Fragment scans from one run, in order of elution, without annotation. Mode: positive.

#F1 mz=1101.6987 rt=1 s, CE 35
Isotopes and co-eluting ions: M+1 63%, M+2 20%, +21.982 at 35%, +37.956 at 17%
339.1678 : 6%
391.3105 : 2%
485.3150 : 12%
486.2264 : 9%
504.2662 : 4%
514.2583 : 3%
536.2379 : 3%
598.3038 : 3%
607.2532 : 9%
632.2236 : 3%
647.2477 : 22%
648.3734 : 5%
665.2262 : 100%
666.2957 : 14%
745.3103 : 4%
834.3949 : 4%
859.3004 : 4%
891.3165 : 5%
892.3040 : 15%
970.4375 : 3%
988.4529 : 3%
1043.3890 : 36%
1044.4973 : 4%
1083.5846 : 26%
1084.5608 : 10%

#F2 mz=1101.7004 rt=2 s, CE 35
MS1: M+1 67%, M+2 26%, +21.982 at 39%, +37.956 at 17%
339.1837 : 5%
391.2853 : 2%
485.3287 : 12%
486.2897 : 8%
504.2934 : 4%
514.2818 : 3%
536.4114 : 2%
598.3326 : 2%
607.3098 : 9%
632.3317 : 5%
647.3051 : 22%
665.2726 : 100%
666.2116 : 4%
745.3541 : 4%
834.4415 : 4%
859.3993 : 5%
891.6224 : 8%
892.4318 : 11%
970.4744 : 2%
988.5439 : 3%
1043.4368 : 39%
1083.5428 : 26%
1084.5624 : 4%

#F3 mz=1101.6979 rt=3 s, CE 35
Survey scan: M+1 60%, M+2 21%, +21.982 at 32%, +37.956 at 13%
339.2110 : 5%
485.4251 : 11%
486.2598 : 6%
487.0567 : 2%
504.1964 : 4%
514.2902 : 4%
536.4844 : 3%
607.3094 : 10%
608.2500 : 3%
647.2166 : 28%
648.3752 : 7%
665.2188 : 100%
666.2391 : 19%
730.1069 : 2%
745.3212 : 4%
746.2900 : 5%
834.2607 : 6%
859.3495 : 6%
891.3680 : 10%
892.3652 : 9%
970.6218 : 2%
986.8556 : 2%
1043.4307 : 37%
1044.5383 : 4%
1083.5988 : 16%
1084.5452 : 14%

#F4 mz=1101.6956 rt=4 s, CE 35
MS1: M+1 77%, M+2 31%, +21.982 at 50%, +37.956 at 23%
339.3261 : 5%
391.2409 : 3%
485.3218 : 13%
486.3522 : 8%
504.2718 : 4%
514.3208 : 3%
536.3237 : 3%
598.4602 : 2%
607.2777 : 9%
632.2988 : 4%
647.3046 : 21%
665.3296 : 100%
666.2892 : 5%
745.4148 : 4%
834.4139 : 4%
859.3109 : 4%
874.4276 : 2%
891.6683 : 6%
892.4390 : 12%
970.3613 : 2%
988.4294 : 3%
1043.4269 : 40%
1083.5763 : 25%
1084.7052 : 4%

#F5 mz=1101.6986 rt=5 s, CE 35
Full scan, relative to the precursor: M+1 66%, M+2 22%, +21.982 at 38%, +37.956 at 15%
339.2066 : 4%
372.2454 : 3%
391.2411 : 3%
485.3174 : 13%
486.2970 : 9%
504.2213 : 3%
514.2327 : 2%
536.2469 : 3%
598.2701 : 3%
607.2362 : 9%
608.2432 : 3%
632.3715 : 2%
647.2003 : 19%
648.2064 : 7%
665.2494 : 100%
666.2970 : 21%
745.2362 : 5%
746.2173 : 3%
834.3934 : 3%
859.3119 : 4%
891.2664 : 3%
892.3552 : 14%
970.4148 : 2%
988.3881 : 3%
1043.4342 : 30%
1044.4319 : 7%
1083.5243 : 19%
1084.5350 : 10%

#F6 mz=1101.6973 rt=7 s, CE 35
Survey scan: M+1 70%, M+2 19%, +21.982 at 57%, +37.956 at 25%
339.2492 : 5%
391.2947 : 3%
485.3218 : 12%
486.3754 : 8%
504.2831 : 3%
514.3259 : 3%
536.2433 : 3%
598.3625 : 2%
607.3121 : 9%
632.3044 : 5%
647.2685 : 20%
648.3984 : 3%
665.2917 : 100%
666.3293 : 6%
745.3417 : 3%
834.3448 : 5%
859.3071 : 4%
891.3997 : 4%
892.3662 : 13%
970.3979 : 3%
988.4684 : 2%
1043.3798 : 38%
1044.3922 : 2%
1083.5316 : 25%
1084.4916 : 5%

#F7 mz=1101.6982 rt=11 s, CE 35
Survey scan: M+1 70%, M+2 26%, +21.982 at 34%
339.1765 : 4%
391.2689 : 4%
485.1839 : 13%
486.2513 : 11%
504.2711 : 4%
514.1777 : 3%
536.1998 : 4%
607.3206 : 12%
632.3369 : 4%
637.3223 : 3%
647.3032 : 16%
648.2146 : 9%
665.2387 : 100%
666.2144 : 25%
745.2369 : 4%
746.3666 : 3%
834.2817 : 5%
859.4930 : 4%
874.4020 : 2%
891.6906 : 8%
892.3645 : 10%
893.3486 : 5%
988.6298 : 3%
989.6465 : 3%
1043.4075 : 35%
1044.3909 : 12%
1083.5016 : 19%
1084.5411 : 13%

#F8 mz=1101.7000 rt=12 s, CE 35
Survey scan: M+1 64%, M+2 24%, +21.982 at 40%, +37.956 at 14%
339.1949 : 5%
485.2709 : 13%
486.2648 : 8%
504.3080 : 4%
514.3448 : 2%
536.2966 : 3%
598.3005 : 2%
607.3203 : 10%
632.3265 : 4%
647.3259 : 19%
648.3521 : 2%
665.2910 : 100%
666.2887 : 6%
745.3466 : 4%
834.2327 : 6%
859.3396 : 4%
891.4241 : 5%
892.3868 : 14%
970.5067 : 2%
988.3931 : 2%
1043.4343 : 39%
1083.5771 : 25%
1084.6824 : 6%

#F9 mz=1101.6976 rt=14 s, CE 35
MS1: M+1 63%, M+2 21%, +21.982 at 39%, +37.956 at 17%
339.2006 : 5%
357.0948 : 2%
485.2285 : 10%
486.2715 : 8%
487.2217 : 2%
504.3673 : 4%
514.2255 : 4%
598.1761 : 2%
607.3081 : 9%
608.2985 : 3%
632.1444 : 3%
647.3063 : 16%
648.3543 : 6%
665.3082 : 100%
666.2590 : 22%
745.3279 : 5%
834.4352 : 5%
859.2825 : 3%
874.4247 : 2%
891.4786 : 2%
892.4257 : 12%
988.5205 : 2%
989.6160 : 2%
1043.3951 : 30%
1044.4696 : 7%
1083.5894 : 19%
1084.6091 : 11%

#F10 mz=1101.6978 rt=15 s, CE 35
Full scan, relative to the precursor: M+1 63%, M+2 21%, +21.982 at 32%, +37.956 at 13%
339.2028 : 4%
485.3289 : 12%
486.2452 : 9%
504.2195 : 4%
514.3088 : 2%
536.3028 : 3%
598.3036 : 2%
607.3007 : 9%
632.2368 : 5%
647.2919 : 21%
665.2977 : 100%
666.2706 : 4%
745.3826 : 3%
834.3778 : 4%
859.3505 : 5%
891.5306 : 6%
892.3964 : 13%
970.4579 : 3%
988.4794 : 3%
1043.3678 : 40%
1083.5204 : 26%
1084.6759 : 4%

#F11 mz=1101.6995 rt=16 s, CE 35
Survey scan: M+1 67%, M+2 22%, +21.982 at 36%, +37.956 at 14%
438.2419 : 3%
485.3769 : 15%
486.4368 : 7%
504.4270 : 6%
507.8398 : 2%
536.0991 : 5%
607.2844 : 5%
608.3124 : 2%
632.3741 : 5%
647.3301 : 12%
648.2352 : 5%
665.2247 : 100%
666.1470 : 25%
796.2495 : 3%
834.2596 : 3%
874.4517 : 3%
875.6530 : 2%
891.5662 : 7%
892.3914 : 13%
893.4629 : 4%
988.5289 : 3%
989.5065 : 2%
1043.3430 : 26%
1044.4939 : 14%
1068.8363 : 4%
1083.6399 : 22%
1084.7408 : 9%

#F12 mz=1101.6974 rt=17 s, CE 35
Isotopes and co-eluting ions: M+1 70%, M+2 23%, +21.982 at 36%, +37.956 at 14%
339.1417 : 6%
391.2367 : 2%
485.2723 : 11%
486.3670 : 11%
504.2224 : 5%
514.1412 : 3%
536.3371 : 3%
598.3616 : 6%
607.2268 : 10%
608.4453 : 5%
632.2697 : 5%
647.3308 : 21%
648.3497 : 8%
665.2014 : 100%
666.2352 : 25%
745.0810 : 4%
746.2970 : 3%
834.1697 : 5%
859.2761 : 2%
874.6516 : 3%
891.5461 : 9%
892.3687 : 15%
893.4460 : 3%
988.4578 : 3%
1043.3807 : 36%
1044.3793 : 8%
1083.5309 : 24%
1084.6266 : 14%

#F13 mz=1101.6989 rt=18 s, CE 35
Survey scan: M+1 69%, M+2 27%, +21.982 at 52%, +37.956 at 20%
339.2887 : 9%
391.2868 : 4%
485.2784 : 16%
486.1566 : 8%
487.2267 : 2%
504.3784 : 5%
514.2660 : 3%
536.0338 : 2%
598.2961 : 3%
607.3956 : 13%
608.3492 : 4%
632.4604 : 4%
647.2348 : 24%
648.3589 : 11%
665.2175 : 100%
666.2657 : 29%
745.2231 : 2%
834.3579 : 3%
859.5255 : 3%
890.9143 : 3%
891.5331 : 2%
892.2432 : 12%
893.3518 : 4%
988.2719 : 3%
1043.4344 : 40%
1044.4218 : 14%
1083.5580 : 26%
1084.6829 : 16%

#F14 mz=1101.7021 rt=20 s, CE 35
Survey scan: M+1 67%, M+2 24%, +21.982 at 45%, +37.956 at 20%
339.1645 : 8%
485.1897 : 11%
486.1491 : 14%
487.1815 : 3%
514.2402 : 3%
536.2117 : 3%
598.4575 : 3%
607.3165 : 10%
608.2524 : 6%
632.2538 : 6%
647.1835 : 22%
648.3379 : 8%
665.2299 : 100%
666.2477 : 29%
745.2861 : 3%
833.2267 : 2%
834.2084 : 4%
835.3640 : 3%
859.4575 : 3%
875.4006 : 3%
891.7999 : 6%
892.4982 : 13%
970.9324 : 5%
1043.4481 : 39%
1044.5360 : 13%
1083.5231 : 20%
1084.6377 : 10%

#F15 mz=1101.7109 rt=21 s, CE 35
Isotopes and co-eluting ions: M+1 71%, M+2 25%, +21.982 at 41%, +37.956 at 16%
339.2451 : 5%
391.3925 : 3%
485.2822 : 12%
486.2284 : 7%
504.2648 : 4%
514.2604 : 3%
536.3153 : 3%
607.3279 : 9%
632.3477 : 4%
647.3319 : 19%
648.3206 : 2%
665.3339 : 100%
666.3393 : 5%
745.2932 : 4%
834.3627 : 4%
859.3961 : 4%
891.6238 : 6%
892.4319 : 11%
970.4678 : 3%
988.4124 : 3%
1043.3973 : 37%
1083.4886 : 24%
1084.6614 : 5%

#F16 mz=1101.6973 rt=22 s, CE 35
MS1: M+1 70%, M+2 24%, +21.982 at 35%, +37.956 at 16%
339.1947 : 6%
485.2466 : 12%
486.2775 : 8%
487.5082 : 3%
504.1622 : 3%
514.1787 : 2%
536.1597 : 5%
607.3557 : 9%
608.3142 : 4%
632.3295 : 2%
647.1656 : 19%
648.3538 : 8%
665.3124 : 100%
666.3462 : 29%
746.2144 : 2%
834.2045 : 5%
859.3021 : 2%
874.3783 : 3%
875.2786 : 2%
891.3704 : 5%
892.2682 : 11%
893.3649 : 2%
970.4349 : 3%
988.4056 : 3%
1043.3522 : 27%
1044.4407 : 10%
1083.5562 : 20%
1084.5931 : 8%

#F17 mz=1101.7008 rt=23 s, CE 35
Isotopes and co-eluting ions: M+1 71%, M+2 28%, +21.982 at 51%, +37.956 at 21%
340.3149 : 11%
438.1028 : 10%
451.3239 : 9%
485.1447 : 18%
486.7837 : 15%
579.7880 : 8%
618.4055 : 6%
622.2867 : 8%
632.6530 : 9%
647.5343 : 34%
648.4172 : 9%
665.3345 : 100%
666.2458 : 61%
745.3042 : 9%
747.4839 : 11%
816.4694 : 7%
830.2582 : 9%
833.5221 : 11%
834.5032 : 9%
859.3812 : 11%
892.4623 : 20%
893.2167 : 7%
1042.8893 : 10%
1043.5272 : 60%
1044.2281 : 18%
1068.0320 : 8%
1076.7068 : 10%
1083.5426 : 15%

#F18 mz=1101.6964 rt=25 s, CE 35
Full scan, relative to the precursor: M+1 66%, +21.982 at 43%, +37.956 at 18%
339.2109 : 4%
391.2910 : 2%
485.3332 : 12%
486.3050 : 8%
504.2852 : 4%
536.2643 : 3%
598.3881 : 2%
607.3148 : 9%
632.3725 : 4%
647.3430 : 21%
648.3185 : 2%
665.2758 : 100%
666.3527 : 4%
745.3267 : 4%
834.3103 : 4%
859.3678 : 4%
891.5690 : 6%
892.3623 : 13%
970.4553 : 2%
988.4822 : 3%
1043.4344 : 39%
1083.5643 : 25%
1084.5408 : 4%

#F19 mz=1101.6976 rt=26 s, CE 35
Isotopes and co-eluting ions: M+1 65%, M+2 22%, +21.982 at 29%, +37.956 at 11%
339.2693 : 6%
357.1977 : 2%
391.2627 : 3%
485.2930 : 13%
486.2371 : 8%
504.4194 : 5%
536.2610 : 2%
598.3505 : 3%
607.2889 : 10%
608.3180 : 2%
632.2682 : 4%
647.2647 : 17%
648.3210 : 8%
665.2620 : 100%
666.3058 : 22%
745.2221 : 3%
745.9834 : 2%
834.3315 : 5%
859.3958 : 4%
891.9291 : 7%
892.5428 : 10%
893.5205 : 2%
988.5651 : 4%
1043.4091 : 35%
1044.5103 : 7%
1083.5626 : 24%
1084.6772 : 7%

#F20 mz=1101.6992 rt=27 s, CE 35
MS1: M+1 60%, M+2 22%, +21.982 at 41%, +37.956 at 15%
339.1415 : 6%
391.2754 : 3%
485.2560 : 9%
486.2004 : 9%
504.2241 : 6%
536.1022 : 3%
607.3728 : 8%
608.3099 : 2%
632.3806 : 4%
647.2733 : 19%
648.2448 : 7%
665.2331 : 100%
666.3474 : 25%
745.3716 : 4%
834.2423 : 4%
859.3138 : 4%
875.3810 : 2%
891.5731 : 5%
892.3781 : 11%
893.2531 : 3%
988.4396 : 2%
1043.3909 : 33%
1044.5228 : 8%
1083.5182 : 25%
1084.6653 : 10%

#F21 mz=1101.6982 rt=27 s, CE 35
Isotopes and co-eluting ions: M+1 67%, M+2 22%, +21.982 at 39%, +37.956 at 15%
339.3268 : 5%
391.3306 : 3%
485.3058 : 14%
486.2671 : 8%
504.2390 : 4%
514.3821 : 3%
536.3271 : 3%
598.3895 : 3%
607.2924 : 8%
632.3204 : 4%
647.2921 : 20%
648.3190 : 2%
665.2512 : 100%
666.2356 : 5%
745.3337 : 5%
834.3463 : 4%
859.4087 : 4%
891.6346 : 7%
892.4224 : 11%
970.4409 : 3%
988.4481 : 3%
1043.4283 : 37%
1083.5748 : 27%
1084.6031 : 5%

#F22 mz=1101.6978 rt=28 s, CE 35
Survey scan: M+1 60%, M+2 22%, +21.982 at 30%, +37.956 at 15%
392.2877 : 3%
485.2919 : 17%
486.2856 : 4%
504.4669 : 3%
518.4087 : 3%
536.3047 : 4%
598.0393 : 4%
607.2460 : 10%
632.4174 : 5%
647.2340 : 19%
648.5392 : 4%
665.2706 : 100%
666.2698 : 16%
745.1291 : 9%
747.5448 : 3%
816.4298 : 4%
833.3237 : 4%
835.6523 : 3%
859.5602 : 8%
892.3102 : 9%
893.6769 : 3%
930.1558 : 5%
970.6085 : 5%
1043.4197 : 34%
1044.5984 : 14%
1074.7981 : 3%
1083.5231 : 18%
1084.5599 : 12%

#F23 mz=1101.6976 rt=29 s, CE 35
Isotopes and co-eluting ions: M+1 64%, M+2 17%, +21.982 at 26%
339.1909 : 4%
357.4211 : 3%
485.2010 : 19%
486.2522 : 12%
487.1520 : 3%
504.3567 : 7%
514.3054 : 6%
536.3451 : 2%
607.3630 : 10%
608.3958 : 3%
632.2523 : 5%
647.2299 : 22%
648.1773 : 11%
665.2845 : 100%
666.3387 : 41%
834.0697 : 4%
835.4030 : 2%
859.4187 : 6%
874.4969 : 3%
875.2694 : 4%
890.5797 : 2%
892.0364 : 9%
892.6934 : 13%
971.6113 : 2%
1043.4186 : 45%
1044.4978 : 15%
1083.4979 : 28%
1084.5399 : 13%

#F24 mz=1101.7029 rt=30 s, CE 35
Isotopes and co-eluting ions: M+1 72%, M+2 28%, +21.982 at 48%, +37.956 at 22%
339.1853 : 4%
391.2874 : 3%
485.3651 : 12%
486.3001 : 8%
504.2738 : 5%
514.3362 : 3%
536.2925 : 3%
598.3828 : 2%
607.2655 : 10%
632.2551 : 4%
647.3025 : 22%
665.2512 : 100%
666.3058 : 5%
745.2635 : 4%
834.4001 : 4%
859.3947 : 4%
891.5608 : 5%
892.3771 : 13%
970.4498 : 2%
988.4324 : 2%
1043.3990 : 40%
1083.5797 : 26%
1084.6620 : 5%

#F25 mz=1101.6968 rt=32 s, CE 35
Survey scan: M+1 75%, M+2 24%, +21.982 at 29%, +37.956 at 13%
339.2065 : 5%
391.2870 : 2%
485.2759 : 10%
486.1597 : 8%
504.1678 : 2%
536.2714 : 4%
598.2593 : 3%
607.1255 : 11%
608.2054 : 3%
632.3260 : 4%
647.2136 : 19%
648.2744 : 8%
665.2479 : 100%
666.3610 : 32%
745.4512 : 3%
834.3226 : 5%
859.3851 : 6%
891.2554 : 5%
892.3257 : 18%
971.5486 : 3%
988.4202 : 3%
1043.3619 : 44%
1044.4420 : 10%
1073.7496 : 3%
1083.5422 : 20%
1084.6702 : 11%

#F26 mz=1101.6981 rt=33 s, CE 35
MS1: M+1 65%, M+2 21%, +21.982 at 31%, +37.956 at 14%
339.3009 : 5%
391.2919 : 3%
485.2553 : 11%
486.2291 : 8%
504.2286 : 4%
514.2370 : 3%
536.2907 : 3%
598.2982 : 3%
607.3127 : 9%
632.3661 : 5%
647.2751 : 20%
665.2999 : 100%
666.3452 : 4%
745.3720 : 4%
834.3455 : 4%
859.3140 : 4%
891.6034 : 7%
892.4349 : 12%
970.3361 : 2%
988.4808 : 3%
1043.3684 : 40%
1083.5087 : 27%
1084.5739 : 5%

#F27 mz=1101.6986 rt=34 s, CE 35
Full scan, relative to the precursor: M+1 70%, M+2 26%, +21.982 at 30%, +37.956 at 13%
339.1307 : 5%
391.2391 : 2%
485.2781 : 11%
486.2864 : 9%
504.2793 : 3%
514.2905 : 3%
598.3945 : 2%
607.2495 : 9%
608.4099 : 2%
632.3260 : 4%
647.2875 : 19%
648.2333 : 6%
665.2626 : 100%
666.3821 : 19%
745.2786 : 3%
834.3440 : 4%
859.3932 : 4%
874.6234 : 3%
891.3676 : 4%
892.3488 : 13%
970.4399 : 2%
971.4705 : 3%
988.4625 : 3%
1043.3778 : 34%
1044.5122 : 5%
1073.5524 : 2%
1083.6003 : 21%
1084.6980 : 12%

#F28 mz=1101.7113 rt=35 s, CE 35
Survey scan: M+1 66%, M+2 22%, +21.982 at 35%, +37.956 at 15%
339.2289 : 6%
372.2369 : 2%
485.2802 : 14%
486.3329 : 10%
504.2981 : 3%
514.2649 : 4%
536.3224 : 3%
598.2682 : 3%
607.3026 : 9%
632.4128 : 6%
647.2885 : 23%
648.4057 : 5%
665.2513 : 100%
666.3386 : 24%
745.3865 : 3%
834.1218 : 8%
859.4119 : 4%
891.5016 : 7%
892.3199 : 14%
893.3054 : 2%
970.5841 : 2%
988.5919 : 3%
1042.7561 : 3%
1043.4126 : 33%
1044.5104 : 6%
1083.5671 : 25%
1084.7079 : 12%

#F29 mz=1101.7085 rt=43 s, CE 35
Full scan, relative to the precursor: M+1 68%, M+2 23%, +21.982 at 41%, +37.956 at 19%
339.1900 : 5%
372.3613 : 2%
391.2605 : 2%
485.2964 : 15%
486.2841 : 12%
504.0686 : 5%
514.2284 : 2%
536.1948 : 2%
598.2852 : 2%
607.2180 : 9%
632.2981 : 5%
637.4660 : 2%
647.2039 : 24%
648.2751 : 9%
665.2440 : 100%
666.2797 : 27%
745.4246 : 4%
834.2870 : 6%
891.6134 : 7%
892.3630 : 16%
988.5226 : 4%
1043.4104 : 42%
1044.4000 : 10%
1083.5875 : 23%
1084.6360 : 10%

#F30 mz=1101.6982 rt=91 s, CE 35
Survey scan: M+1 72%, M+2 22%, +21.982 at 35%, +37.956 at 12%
339.2096 : 4%
391.2042 : 2%
485.3211 : 12%
486.2475 : 8%
504.2267 : 4%
514.2787 : 3%
536.2613 : 3%
598.3431 : 3%
607.2542 : 9%
632.3160 : 4%
647.2795 : 19%
648.2917 : 3%
665.2684 : 100%
666.2783 : 5%
745.3443 : 4%
834.3562 : 4%
859.4784 : 5%
891.5458 : 6%
892.4008 : 12%
970.4327 : 2%
988.4722 : 3%
1043.4257 : 37%
1083.5712 : 25%
1084.6136 : 6%

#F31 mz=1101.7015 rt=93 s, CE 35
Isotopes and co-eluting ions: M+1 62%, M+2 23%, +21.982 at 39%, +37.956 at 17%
339.1508 : 5%
391.3152 : 2%
485.2984 : 11%
486.2350 : 7%
504.2520 : 3%
514.2488 : 3%
536.2246 : 3%
607.3309 : 10%
632.3495 : 5%
647.3232 : 20%
648.3333 : 3%
665.2794 : 100%
666.1943 : 7%
745.3173 : 4%
834.4154 : 5%
859.4495 : 4%
891.2778 : 4%
892.3174 : 13%
970.4250 : 2%
988.4308 : 3%
1043.4307 : 40%
1044.4380 : 2%
1073.5760 : 2%
1083.5422 : 26%
1084.6033 : 7%

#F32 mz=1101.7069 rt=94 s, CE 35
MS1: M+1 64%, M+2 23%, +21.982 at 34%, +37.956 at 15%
339.2490 : 5%
357.3367 : 2%
391.2560 : 2%
485.2933 : 11%
486.2613 : 8%
504.2996 : 4%
514.2982 : 3%
536.2546 : 2%
598.3629 : 3%
607.2859 : 10%
632.3491 : 4%
647.2858 : 21%
648.3223 : 2%
665.2984 : 100%
666.2491 : 4%
745.2715 : 4%
834.3591 : 4%
859.3583 : 4%
891.7023 : 6%
892.4230 : 13%
970.4364 : 2%
988.4147 : 3%
1043.3635 : 42%
1083.5641 : 27%
1084.5286 : 4%

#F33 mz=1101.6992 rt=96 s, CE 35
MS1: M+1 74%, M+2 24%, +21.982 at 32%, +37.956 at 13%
339.2071 : 6%
357.2029 : 2%
391.2664 : 2%
485.2929 : 13%
486.2553 : 10%
504.2955 : 4%
514.1494 : 2%
536.2174 : 4%
598.3590 : 3%
607.2794 : 10%
608.3324 : 2%
632.3579 : 4%
647.2847 : 22%
648.2704 : 7%
665.2766 : 100%
666.3286 : 15%
745.3408 : 4%
834.3754 : 4%
859.3391 : 4%
891.6104 : 7%
892.4197 : 11%
970.3311 : 3%
988.4502 : 4%
1043.3983 : 43%
1044.5059 : 5%
1083.5461 : 24%
1084.6213 : 11%

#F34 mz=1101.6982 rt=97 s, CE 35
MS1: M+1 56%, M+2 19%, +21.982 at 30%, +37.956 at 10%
339.2848 : 5%
391.3231 : 2%
485.2914 : 12%
486.2218 : 6%
504.2107 : 4%
514.3867 : 3%
536.2656 : 3%
598.3735 : 3%
607.2611 : 9%
632.2926 : 5%
647.2637 : 20%
648.2375 : 3%
665.2489 : 100%
666.2299 : 7%
745.2865 : 3%
834.2865 : 4%
859.2972 : 4%
891.6527 : 7%
892.4230 : 12%
988.4456 : 3%
1043.4038 : 36%
1044.3569 : 2%
1083.5491 : 27%
1084.5446 : 7%

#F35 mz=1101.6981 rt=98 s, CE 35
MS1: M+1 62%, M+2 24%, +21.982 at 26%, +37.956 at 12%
339.2737 : 6%
391.3614 : 2%
485.2867 : 13%
486.2190 : 8%
504.2118 : 3%
514.1979 : 3%
536.1771 : 4%
598.3325 : 3%
607.3036 : 10%
632.3098 : 4%
637.2744 : 2%
647.2953 : 21%
648.3056 : 6%
665.2873 : 100%
666.3672 : 12%
745.2241 : 4%
834.3633 : 4%
859.5219 : 4%
891.3319 : 6%
892.2870 : 16%
970.6093 : 2%
988.5372 : 3%
1043.4364 : 38%
1044.5686 : 3%
1083.5917 : 28%
1084.7538 : 7%

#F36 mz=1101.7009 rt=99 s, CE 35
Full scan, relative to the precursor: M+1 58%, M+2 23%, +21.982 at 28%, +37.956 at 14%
339.0790 : 3%
357.0396 : 3%
485.1717 : 13%
486.2622 : 13%
504.2840 : 5%
536.2432 : 3%
607.2626 : 14%
632.2250 : 4%
647.2422 : 20%
648.1987 : 8%
665.2534 : 100%
666.3412 : 26%
745.6295 : 4%
834.2548 : 5%
859.2727 : 3%
875.3120 : 2%
891.4906 : 6%
892.3497 : 12%
893.4502 : 3%
988.4652 : 3%
1043.3948 : 30%
1044.4283 : 11%
1083.5653 : 24%
1084.6765 : 13%

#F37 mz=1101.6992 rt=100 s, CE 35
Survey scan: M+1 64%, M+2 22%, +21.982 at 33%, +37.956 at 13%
339.2154 : 5%
391.2928 : 2%
485.2957 : 11%
486.3155 : 8%
504.3325 : 4%
514.2381 : 3%
536.3149 : 3%
598.3312 : 2%
607.3578 : 9%
632.3920 : 4%
647.3280 : 19%
648.4077 : 2%
665.3286 : 100%
666.3524 : 5%
745.3324 : 4%
834.3856 : 4%
859.3363 : 4%
891.6625 : 5%
892.4338 : 12%
970.3798 : 2%
988.5717 : 3%
1043.4218 : 34%
1083.5410 : 25%
1084.6716 : 4%

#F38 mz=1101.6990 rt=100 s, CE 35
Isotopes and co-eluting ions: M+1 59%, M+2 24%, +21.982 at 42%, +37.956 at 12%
339.2814 : 5%
391.2385 : 3%
485.2774 : 12%
486.2385 : 11%
504.2966 : 4%
514.2928 : 3%
536.2873 : 4%
598.3419 : 3%
607.2631 : 10%
632.2944 : 5%
647.2394 : 20%
648.3002 : 5%
665.2498 : 100%
666.2162 : 17%
745.3279 : 3%
833.5997 : 2%
834.2574 : 5%
859.2372 : 4%
891.4615 : 5%
892.3344 : 15%
970.3406 : 3%
988.4357 : 3%
1043.3481 : 36%
1044.5302 : 4%
1083.6096 : 22%
1084.5984 : 9%

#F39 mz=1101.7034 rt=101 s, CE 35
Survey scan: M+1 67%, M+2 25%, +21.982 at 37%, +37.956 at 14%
339.2023 : 5%
391.2860 : 2%
485.3299 : 11%
486.2783 : 8%
504.3212 : 4%
514.2814 : 2%
536.3151 : 3%
598.3646 : 2%
607.3537 : 9%
632.3642 : 4%
647.3568 : 20%
665.2935 : 100%
666.3359 : 4%
745.3376 : 4%
834.3693 : 4%
859.4446 : 4%
891.6288 : 7%
892.4193 : 11%
970.4888 : 2%
988.4200 : 3%
1043.4329 : 38%
1083.5768 : 26%
1084.7275 : 3%

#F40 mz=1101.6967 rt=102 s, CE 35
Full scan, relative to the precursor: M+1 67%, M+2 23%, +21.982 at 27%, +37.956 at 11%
339.1217 : 4%
391.1894 : 2%
485.3101 : 13%
486.2717 : 9%
504.2151 : 3%
514.3734 : 2%
536.2570 : 3%
598.3615 : 3%
607.2084 : 8%
632.4001 : 5%
647.2635 : 22%
648.2634 : 4%
665.2462 : 100%
666.3318 : 11%
745.3692 : 4%
833.5851 : 2%
834.4155 : 5%
859.5098 : 3%
891.3669 : 5%
892.3143 : 14%
1043.4091 : 39%
1044.4888 : 4%
1083.5730 : 25%
1084.6698 : 8%

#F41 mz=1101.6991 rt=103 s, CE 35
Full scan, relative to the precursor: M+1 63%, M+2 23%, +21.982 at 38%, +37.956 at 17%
339.1389 : 7%
485.2846 : 11%
486.3105 : 9%
504.2895 : 2%
514.2766 : 4%
536.2622 : 3%
607.3104 : 10%
608.1863 : 4%
632.3236 : 3%
637.2588 : 3%
647.1802 : 20%
648.2915 : 8%
665.2384 : 100%
666.3219 : 29%
745.3237 : 5%
746.3220 : 3%
834.3949 : 3%
859.4467 : 5%
874.9829 : 2%
891.7338 : 4%
892.4908 : 11%
893.4232 : 2%
988.6594 : 3%
989.6206 : 2%
1043.4131 : 37%
1044.5167 : 9%
1083.6589 : 21%
1084.7100 : 11%

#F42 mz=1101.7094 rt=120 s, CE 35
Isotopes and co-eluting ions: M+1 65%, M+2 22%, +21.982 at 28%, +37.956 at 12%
339.2613 : 7%
390.9044 : 2%
485.2699 : 12%
486.2592 : 10%
504.3097 : 5%
536.1978 : 2%
598.2673 : 3%
607.4425 : 8%
608.3032 : 2%
632.1641 : 5%
633.1531 : 2%
647.2112 : 17%
648.2128 : 8%
665.2690 : 100%
666.3268 : 24%
745.3529 : 3%
833.7543 : 2%
834.4094 : 4%
859.4142 : 4%
891.2365 : 4%
892.3711 : 12%
988.7032 : 2%
1043.3218 : 39%
1044.5747 : 7%
1083.6484 : 20%
1084.7118 : 8%

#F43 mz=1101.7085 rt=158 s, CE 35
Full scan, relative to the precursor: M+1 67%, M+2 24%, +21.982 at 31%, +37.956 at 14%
339.2603 : 5%
391.3105 : 2%
485.3170 : 11%
486.2825 : 7%
504.4024 : 4%
514.3186 : 2%
536.2282 : 3%
598.3070 : 2%
607.3297 : 9%
632.3394 : 4%
647.2845 : 19%
665.2672 : 100%
666.2851 : 3%
745.3138 : 4%
834.4688 : 4%
859.3759 : 4%
891.4193 : 5%
892.3458 : 12%
970.3815 : 2%
988.4303 : 2%
1043.3889 : 38%
1083.5275 : 25%
1084.5309 : 4%

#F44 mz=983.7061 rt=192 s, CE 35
626.4783 : 5%
801.9838 : 31%
802.8848 : 11%
810.6108 : 100%
811.5924 : 42%
837.8158 : 10%
894.8232 : 7%
909.0319 : 29%
910.0690 : 4%
913.0171 : 6%
920.5842 : 4%
929.9388 : 6%
931.8147 : 6%
935.1318 : 5%
935.8755 : 9%
936.6775 : 16%
937.5305 : 4%
953.3979 : 6%
955.0520 : 6%
958.4500 : 6%
959.2822 : 14%
959.9749 : 11%
960.5787 : 29%
961.3602 : 10%
964.1636 : 8%
965.0463 : 11%
965.7704 : 20%
967.1185 : 5%

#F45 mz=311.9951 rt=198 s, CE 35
175.0583 : 3%
177.1584 : 14%
180.1456 : 3%
202.0633 : 10%
203.9698 : 36%
205.1363 : 6%
206.1448 : 6%
208.1418 : 6%
209.1102 : 11%
210.1056 : 9%
211.1519 : 8%
217.9580 : 3%
224.9740 : 3%
239.9883 : 3%
242.0188 : 3%
244.0318 : 28%
245.0536 : 13%
246.0513 : 100%
247.1093 : 38%
248.0750 : 21%
249.1178 : 6%
267.9545 : 25%
268.9883 : 9%
269.9420 : 26%
282.0235 : 78%
283.0493 : 27%
283.9728 : 65%
285.0640 : 6%

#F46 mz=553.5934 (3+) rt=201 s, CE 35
425.5219 : 10%
451.3962 : 10%
457.0959 : 20%
468.0793 : 13%
473.9569 : 10%
481.2737 : 11%
489.8526 : 13%
520.4636 : 10%
527.4331 : 10%
529.1202 : 9%
533.3705 : 22%
538.4897 : 21%
541.9174 : 32%
575.2328 : 22%
576.0041 : 17%
621.9103 : 24%
632.0151 : 54%
632.9838 : 11%
676.2739 : 19%
676.9200 : 21%
681.5505 : 20%
682.4081 : 10%
690.5062 : 100%
691.3673 : 9%
692.2000 : 9%
701.4589 : 28%
733.1333 : 25%
747.2474 : 15%

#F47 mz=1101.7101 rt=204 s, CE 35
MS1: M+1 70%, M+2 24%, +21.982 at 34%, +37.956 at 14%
339.1997 : 4%
391.2173 : 3%
485.3200 : 12%
486.2686 : 7%
504.2386 : 4%
514.2340 : 2%
536.2915 : 3%
598.3142 : 3%
607.3339 : 9%
632.2929 : 4%
647.3474 : 20%
648.3176 : 3%
665.3135 : 100%
666.2789 : 5%
745.3169 : 4%
833.6389 : 2%
834.4181 : 4%
859.4075 : 4%
891.3956 : 5%
892.3656 : 14%
970.3892 : 2%
988.4410 : 3%
1043.3986 : 38%
1083.5012 : 26%
1084.6667 : 4%

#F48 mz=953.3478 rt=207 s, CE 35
574.0143 : 5%
577.3862 : 13%
609.2212 : 100%
610.3774 : 6%
829.3438 : 8%
830.0262 : 17%
860.9209 : 6%
875.0881 : 5%
876.1401 : 8%
878.9143 : 6%
879.8105 : 6%
883.1506 : 7%
884.3685 : 5%
904.2870 : 7%
905.5243 : 18%
906.8544 : 9%
907.6713 : 17%
921.1681 : 10%
923.3340 : 12%
924.2892 : 5%
927.2009 : 5%
928.4694 : 31%
929.6271 : 24%
930.4349 : 8%
933.2889 : 17%
934.0483 : 15%
934.8782 : 11%
935.6553 : 14%

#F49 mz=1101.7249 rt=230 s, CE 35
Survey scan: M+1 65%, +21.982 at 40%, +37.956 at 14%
339.1492 : 6%
391.2908 : 2%
485.2684 : 13%
486.1901 : 10%
504.2410 : 4%
514.0656 : 3%
536.1981 : 3%
598.2843 : 3%
607.3558 : 10%
608.4907 : 2%
632.3252 : 5%
647.2939 : 21%
648.2845 : 7%
665.2788 : 100%
666.3371 : 28%
745.2764 : 5%
834.3607 : 4%
859.3291 : 4%
891.7162 : 6%
892.3925 : 13%
893.4794 : 2%
970.4625 : 3%
1043.3873 : 36%
1044.4944 : 7%
1083.4945 : 21%
1084.6741 : 12%

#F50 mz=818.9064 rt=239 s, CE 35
439.9316 : 17%
441.9326 : 12%
472.2826 : 8%
533.9803 : 5%
571.3518 : 6%
665.9800 : 13%
679.7448 : 30%
680.4678 : 26%
681.4547 : 6%
687.9279 : 11%
722.6036 : 9%
728.3140 : 5%
730.0490 : 5%
736.5138 : 62%
737.4199 : 13%
744.1991 : 14%
744.9796 : 18%
777.7703 : 24%
778.4265 : 18%
779.4214 : 6%
786.6235 : 100%
787.4036 : 19%
788.0129 : 7%
795.6554 : 7%
801.1576 : 13%
802.0305 : 6%
808.3928 : 7%
809.6310 : 17%

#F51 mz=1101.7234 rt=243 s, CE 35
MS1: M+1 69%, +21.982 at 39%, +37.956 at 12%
339.2013 : 5%
391.2454 : 2%
485.3191 : 12%
486.2811 : 7%
504.2752 : 4%
514.2601 : 2%
536.3625 : 3%
607.3517 : 9%
632.3981 : 4%
637.3962 : 2%
647.3416 : 20%
665.2999 : 100%
666.2529 : 4%
745.2977 : 3%
834.3842 : 4%
859.3884 : 4%
891.6572 : 6%
892.4182 : 12%
970.4363 : 2%
988.4456 : 2%
1043.4159 : 39%
1083.5580 : 26%
1084.6919 : 3%

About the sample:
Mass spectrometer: LTQ-FT (Thermo Fisher Scientific)
This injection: blank injection
Study: Arabidopsis thaliana leaf metabolite analysis
